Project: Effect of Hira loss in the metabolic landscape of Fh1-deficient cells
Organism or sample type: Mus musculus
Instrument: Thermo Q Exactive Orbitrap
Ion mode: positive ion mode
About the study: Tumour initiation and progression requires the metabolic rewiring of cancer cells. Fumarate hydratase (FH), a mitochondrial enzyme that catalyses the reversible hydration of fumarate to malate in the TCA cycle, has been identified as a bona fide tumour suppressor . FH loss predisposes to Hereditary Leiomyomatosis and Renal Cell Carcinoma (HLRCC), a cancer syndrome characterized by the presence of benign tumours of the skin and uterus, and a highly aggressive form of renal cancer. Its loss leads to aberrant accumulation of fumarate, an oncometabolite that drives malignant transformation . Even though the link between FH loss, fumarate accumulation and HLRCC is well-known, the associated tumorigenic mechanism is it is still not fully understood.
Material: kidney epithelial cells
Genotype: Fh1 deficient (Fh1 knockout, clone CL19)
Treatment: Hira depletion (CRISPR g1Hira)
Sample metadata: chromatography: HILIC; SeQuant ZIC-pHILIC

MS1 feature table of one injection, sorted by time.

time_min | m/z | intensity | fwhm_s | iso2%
19.46 | 212.015 | 2.0e5 | 37 | -
19.48 | 136.112 | 2.2e6 | 69 | -
19.48 | 382.200 | 9.6e5 | 66 | -
19.48 | 126.055 | 6.9e5 | 15 | -
19.48 | 169.097 | 2.5e5 | 94 | -
19.48 | 291.640 | 2.1e5 | 8 | -
19.48 | 445.666 | 2.0e5 | 11 | -
19.50 | 90.091 | 1.8e6 | 76 | -
19.50 | 88.112 | 7.7e5 | 181 | -
19.50 | 141.066 | 3.3e5 | 41 | -
19.50 | 81.017 | 3.1e5 | 105 | -
19.50 | 100.112 | 2.5e5 | 24 | -
19.50 | 91.054 | 2.3e5 | 11 | -
19.54 | 212.060 | 2.2e5 | 11 | -
19.56 | 88.076 | 2.4e6 | 15 | -
19.56 | 102.128 | 2.1e6 | 48 | -
19.56 | 111.117 | 1.0e6 | 194 | -
19.56 | 139.018 | 4.0e5 | 109 | -
19.56 | 425.177 | 3.5e5 | 47 | -
19.56 | 102.055 | 3.4e5 | 35 | -
19.56 | 117.091 | 2.4e5 | 66 | -
19.56 | 100.039 | 1.9e5 | 11 | -
19.60 | 212.128 | 2.0e5 | 20 | -
19.64 | 114.091 | 1.6e6 | 33 | -
19.64 | 84.044 | 3.0e5 | 13 | -
19.64 | 152.128 | 2.4e5 | 96 | -
19.66 | 288.225 | 4.8e5 | 256 | -
19.70 | 212.075 | 2.7e5 | 22 | -
19.72 | 212.112 | 4.5e5 | 41 | -
19.72 | 119.040 | 4.1e5 | 113 | -
19.72 | 196.080 | 3.3e5 | 139 | -
19.75 | 102.128 | 1.3e6 | 12 | -
19.79 | 130.123 | 3.0e5 | 46 | -
19.89 | 114.091 | 1.1e6 | 32 | -
19.89 | 193.095 | 6.4e5 | 39 | -
19.89 | 144.065 | 5.0e5 | 271 | -
19.89 | 149.117 | 3.4e5 | 213 | -
19.89 | 291.640 | 2.8e5 | 13 | -
19.89 | 107.070 | 2.2e5 | 7 | -
19.91 | 212.117 | 2.7e5 | 9 | -
19.97 | 213.094 | 1.0e6 | 17 | -
20.09 | 101.071 | 1.4e6 | 6 | -
20.17 | 101.071 | 1.2e6 | 13 | -
20.17 | 143.040 | 1.2e6 | 163 | -
20.17 | 291.640 | 3.9e5 | 5 | -
20.17 | 300.645 | 3.4e5 | 5 | -
20.17 | 197.017 | 2.8e5 | 44 | -
20.19 | 280.121 | 2.7e5 | 26 | -
20.35 | 95.060 | 1.4e6 | 15 | -
20.50 | 656.251 | 1.3e6 | 17 | 17
20.50 | 382.200 | 8.4e5 | 19 | -
20.50 | 257.152 | 7.3e5 | 15 | -
20.50 | 323.174 | 6.5e5 | 32 | -
20.50 | 195.088 | 6.2e5 | 64 | -
20.52 | 372.065 | 6.7e5 | 26 | -
20.52 | 224.185 | 2.6e5 | 31 | -
20.54 | 270.148 | 1.3e6 | 15 | -
20.54 | 284.196 | 2.5e5 | 13 | -
20.54 | 84.044 | 2.2e5 | 27 | -
20.56 | 299.162 | 2.2e5 | 12 | -
20.58 | 376.059 | 2.6e5 | 13 | -
20.58 | 271.143 | 2.2e5 | 25 | -
20.60 | 428.275 | 4.1e5 | 31 | -
20.60 | 172.097 | 2.9e5 | 21 | -
20.62 | 83.060 | 1.6e6 | 39 | -
20.62 | 236.073 | 1.1e6 | 90 | -
20.64 | 374.062 | 6.1e5 | 35 | -
20.64 | 168.069 | 3.5e5 | 63 | -
20.64 | 212.074 | 3.3e5 | 33 | -
20.64 | 357.252 | 2.4e5 | 9 | -
20.64 | 147.076 | 2.4e5 | 39 | -
20.64 | 830.858 | 2.1e5 | 7 | -
20.66 | 315.158 | 1.2e6 | 59 | -
20.66 | 243.137 | 2.5e5 | 39 | -
20.66 | 137.115 | 2.5e5 | 101 | -
20.68 | 287.221 | 2.4e6 | 273 | -
20.68 | 344.034 | 1.0e6 | 278 | -
20.68 | 236.112 | 3.0e5 | 48 | -
20.70 | 74.097 | 1.8e6 | 42 | -
20.70 | 102.128 | 1.6e6 | 72 | -
20.70 | 114.091 | 1.4e6 | 64 | -
20.70 | 111.117 | 1.3e6 | 92 | -
20.70 | 98.983 | 5.2e5 | 6 | -
20.70 | 128.082 | 4.0e5 | 74 | -
20.70 | 92.071 | 3.7e5 | 50 | -
20.70 | 180.159 | 3.2e5 | 32 | -
20.70 | 122.081 | 3.2e5 | 62 | -
20.70 | 72.081 | 3.0e5 | 19 | -
20.70 | 212.127 | 2.9e5 | 12 | -
20.70 | 212.059 | 2.8e5 | 12 | -
20.70 | 139.050 | 2.6e5 | 22 | -
20.70 | 110.060 | 2.2e5 | 32 | -
20.70 | 100.039 | 2.0e5 | 24 | -
20.72 | 831.111 | 3.2e5 | 15 | -
20.72 | 234.133 | 2.4e5 | 18 | -
20.72 | 399.144 | 2.4e5 | 25 | -
20.74 | 339.620 | 4.5e5 | 62 | -
20.74 | 196.080 | 3.8e5 | 61 | -
20.74 | 149.071 | 3.3e5 | 98 | -
20.76 | 213.094 | 1.5e6 | 31 | -
20.76 | 305.251 | 1.2e6 | 269 | -
20.76 | 406.189 | 4.2e5 | 29 | -
20.76 | 172.133 | 2.8e5 | 57 | -
20.76 | 550.708 | 2.3e5 | 39 | -
20.76 | 308.090 | 2.1e5 | 6 | -
20.78 | 98.983 | 7.1e5 | 28 | -
20.80 | 212.106 | 2.1e6 | 66 | -
20.80 | 212.081 | 9.7e5 | 32 | -
20.80 | 830.944 | 3.3e5 | 11 | -
20.80 | 342.217 | 3.0e5 | 18 | -
20.80 | 285.183 | 2.1e5 | 11 | -
20.80 | 261.121 | 1.9e5 | 9 | -
20.84 | 406.222 | 2.3e5 | 31 | -
20.86 | 831.195 | 4.4e5 | 14 | -
20.86 | 438.378 | 2.2e5 | 14 | -
20.88 | 252.048 | 4.0e5 | 73 | -
20.88 | 139.015 | 2.4e5 | 45 | -
20.90 | 212.087 | 2.3e6 | 41 | -
20.90 | 129.139 | 6.1e5 | 59 | -
20.92 | 124.087 | 2.0e6 | 34 | -
20.92 | 90.091 | 2.0e6 | 144 | -
20.92 | 328.201 | 4.0e5 | 20 | -
20.92 | 91.054 | 3.1e5 | 7 | -
20.92 | 259.190 | 2.6e5 | 14 | -
20.94 | 831.028 | 4.4e5 | 8 | -
20.96 | 223.096 | 2.9e5 | 86 | -
20.98 | 88.076 | 2.1e6 | 7 | -
20.98 | 212.078 | 4.6e5 | 15 | -
20.98 | 213.148 | 2.9e5 | 25 | -
20.98 | 445.665 | 2.2e5 | 7 | -
20.98 | 220.133 | 2.2e5 | 29 | -
20.98 | 155.107 | 2.2e5 | 32 | -
20.98 | 350.326 | 2.1e5 | 13 | -
20.98 | 236.081 | 2.1e5 | 20 | -
20.98 | 230.117 | 2.0e5 | 26 | -
21.00 | 277.199 | 7.4e5 | 31 | -
21.00 | 212.112 | 5.4e5 | 57 | -
21.00 | 166.086 | 2.2e5 | 13 | -
21.00 | 313.191 | 2.0e5 | 19 | -
21.02 | 388.226 | 1.4e6 | 13 | -
21.02 | 290.186 | 4.6e5 | 16 | -
21.02 | 261.159 | 3.8e5 | 27 | -
21.02 | 280.162 | 3.4e5 | 24 | -
21.02 | 237.196 | 2.5e5 | 37 | -
21.02 | 258.279 | 2.0e5 | 12 | -
21.02 | 212.068 | 1.9e5 | 15 | -
21.04 | 161.096 | 2.0e5 | 8 | -
21.05 | 228.195 | 4.3e5 | 29 | -
21.05 | 249.185 | 4.1e5 | 11 | -
21.05 | 212.078 | 4.1e5 | 8 | -
21.05 | 251.175 | 4.1e5 | 33 | -
21.05 | 212.118 | 3.2e5 | 45 | -
21.05 | 354.206 | 3.0e5 | 11 | -
21.05 | 247.226 | 2.8e5 | 33 | -
21.05 | 294.206 | 2.4e5 | 12 | -
21.05 | 226.180 | 2.2e5 | 28 | -
21.07 | 279.159 | 1.8e6 | 18 | -
21.07 | 149.023 | 1.4e6 | 51 | -
21.07 | 251.054 | 3.6e5 | 64 | -
21.07 | 208.169 | 2.8e5 | 18 | -
21.07 | 205.086 | 2.6e5 | 18 | -
21.07 | 356.279 | 2.3e5 | 12 | -
21.09 | 254.994 | 2.2e5 | 25 | -
21.13 | 139.050 | 3.3e5 | 44 | -
21.13 | 280.169 | 2.4e5 | 14 | -
21.13 | 212.118 | 2.0e5 | 16 | -
21.15 | 124.087 | 2.2e6 | 12 | -
21.15 | 220.169 | 8.5e5 | 15 | -
21.15 | 98.983 | 7.1e5 | 156 | -
21.15 | 198.185 | 2.9e5 | 29 | -
21.15 | 200.201 | 2.4e5 | 13 | -
21.15 | 209.069 | 2.4e5 | 50 | -
21.17 | 391.284 | 7.3e5 | 24 | -
21.17 | 202.180 | 4.0e5 | 61 | -
21.17 | 228.232 | 2.1e5 | 21 | -
21.21 | 419.315 | 2.6e5 | 18 | -
21.23 | 125.071 | 1.3e6 | 50 | -
21.23 | 538.162 | 3.5e5 | 37 | -
21.23 | 338.341 | 2.8e5 | 15 | -
21.23 | 156.077 | 2.4e5 | 68 | -
21.25 | 88.076 | 2.2e6 | 14 | -
21.25 | 74.097 | 1.5e6 | 117 | -
21.25 | 90.055 | 2.5e5 | 65 | -
21.25 | 199.108 | 2.3e5 | 60 | -
21.27 | 289.252 | 1.9e5 | 12 | -
21.31 | 610.183 | 1.2e6 | 37 | 39
21.31 | 213.094 | 8.6e5 | 64 | -
21.31 | 250.988 | 5.6e5 | 31 | -
21.31 | 98.983 | 4.6e5 | 5 | -
21.35 | 684.202 | 9.8e5 | 41 | -
21.35 | 680.479 | 2.5e5 | 29 | -
21.37 | 404.186 | 4.4e5 | 17 | -
21.49 | 212.081 | 4.5e5 | 80 | -
21.49 | 372.231 | 2.5e5 | 19 | -
21.51 | 685.202 | 6.0e5 | 42 | -
21.51 | 686.200 | 5.1e5 | 34 | 23
21.55 | 833.240 | 3.8e5 | 56 | -
21.57 | 758.220 | 6.4e5 | 50 | -
21.62 | 151.032 | 1.3e6 | 37 | -
21.62 | 759.221 | 5.5e5 | 48 | 38
21.64 | 139.050 | 3.5e5 | 18 | -
21.70 | 102.128 | 1.3e6 | 162 | -
21.70 | 98.984 | 5.5e5 | 8 | -
21.74 | 335.157 | 1.9e5 | 48 | -
21.76 | 832.239 | 4.0e5 | 64 | -
21.88 | 88.076 | 1.8e6 | 17 | -
21.88 | 834.237 | 2.7e5 | 61 | -
21.90 | 235.913 | 2.0e5 | 60 | -
21.98 | 233.915 | 2.3e5 | 40 | -
22.02 | 79.021 | 2.1e6 | 4 | -
22.04 | 79.021 | 2.3e6 | 13 | -
22.06 | 212.078 | 2.5e5 | 65 | -
22.14 | 139.050 | 3.2e5 | 33 | -
22.16 | 180.087 | 2.0e5 | 61 | -
22.25 | 242.284 | 2.6e5 | 48 | -
22.39 | 214.253 | 3.5e5 | 58 | -
22.59 | 88.076 | 1.8e6 | 30 | -
22.71 | 304.299 | 6.3e5 | 33 | -
22.71 | 98.984 | 4.6e5 | 19 | -
22.81 | 212.112 | 2.1e5 | 33 | -
22.87 | 228.268 | 2.1e6 | 26 | -
23.02 | 212.081 | 3.6e5 | 14 | -
23.22 | 88.076 | 2.2e6 | 11 | -
23.22 | 90.091 | 1.6e6 | 37 | -
23.24 | 187.225 | 2.0e5 | 94 | -
23.26 | 212.078 | 2.0e5 | 28 | -
23.28 | 212.081 | 3.7e5 | 7 | -
23.30 | 406.202 | 2.1e6 | 75 | -
23.30 | 139.050 | 3.9e5 | 85 | -
23.46 | 88.076 | 2.2e6 | 31 | -
23.46 | 186.222 | 1.5e6 | 123 | -
23.58 | 213.094 | 8.2e5 | 135 | -
23.77 | 90.091 | 1.9e6 | 26 | -
23.77 | 74.097 | 1.2e6 | 69 | -
23.89 | 212.078 | 2.3e5 | 13 | -
23.95 | 139.050 | 3.4e5 | 14 | -
24.09 | 88.076 | 1.8e6 | 19 | -
24.09 | 130.159 | 1.1e6 | 43 | -
24.11 | 79.021 | 2.3e6 | 25 | -
24.19 | 98.983 | 3.2e5 | 7 | -
24.34 | 212.074 | 2.0e5 | 22 | -
24.38 | 212.117 | 2.3e5 | 41 | -
24.54 | 98.983 | 4.1e5 | 6 | -
24.64 | 90.091 | 2.2e6 | 57 | -
24.93 | 79.021 | 2.0e6 | 8 | -
